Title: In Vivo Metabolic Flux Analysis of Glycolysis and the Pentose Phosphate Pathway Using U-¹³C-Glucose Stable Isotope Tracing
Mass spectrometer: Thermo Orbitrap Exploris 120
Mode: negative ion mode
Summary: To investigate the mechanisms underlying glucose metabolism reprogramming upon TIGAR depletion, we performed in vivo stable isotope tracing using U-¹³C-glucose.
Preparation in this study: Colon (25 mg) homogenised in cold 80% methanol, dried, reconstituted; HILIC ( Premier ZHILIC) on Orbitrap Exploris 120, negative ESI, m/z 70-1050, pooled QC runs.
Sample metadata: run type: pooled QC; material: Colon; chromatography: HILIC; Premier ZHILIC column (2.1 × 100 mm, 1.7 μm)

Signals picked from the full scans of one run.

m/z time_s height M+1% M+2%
201.0255 445 6.7e5 - -
154.9474 446 3.2e5 - -
265.1479 446 7.7e5 - -
192.9114 449 4.6e5 - -
370.9227 449 2.6e5 - -
141.0169 450 8.2e5 - -
168.9894 451 7.0e5 - -
114.9341 451 3.6e5 - -
236.9768 452 3.0e5 - -
191.9838 452 4.9e5 - -
192.9118 452 3.5e5 - -
168.9894 453 6.6e5 5 -
112.0517 454 3.5e5 - -
117.9287 454 8.1e5 - -
141.0169 454 8.7e5 - -
114.9341 455 3.7e5 - -
145.0983 455 4.0e5 - -
236.9713 455 1.3e6 - -
141.0170 455 8.2e5 - -
141.0169 456 8.5e5 - -
117.9287 457 8.2e5 - -
176.8953 457 3.3e5 - -
154.9474 458 3.1e5 - -
117.9287 458 7.6e5 - -
191.9838 458 5.0e5 - -
176.8957 459 2.6e5 - -
117.9287 460 8.0e5 - -
141.0170 461 7.6e5 - -
114.9341 462 3.4e5 - -
78.9590 463 2.7e5 - -
141.0169 463 7.9e5 - -
117.9287 464 7.7e5 - -
176.8953 465 2.7e5 - -
78.9590 466 2.7e5 - -
168.9894 466 6.6e5 - -
117.9287 467 8.0e5 - -
141.0170 467 7.2e5 - -
89.0244 467 3.6e5 - -
154.9474 467 2.9e5 - -
112.0517 468 3.5e5 - -
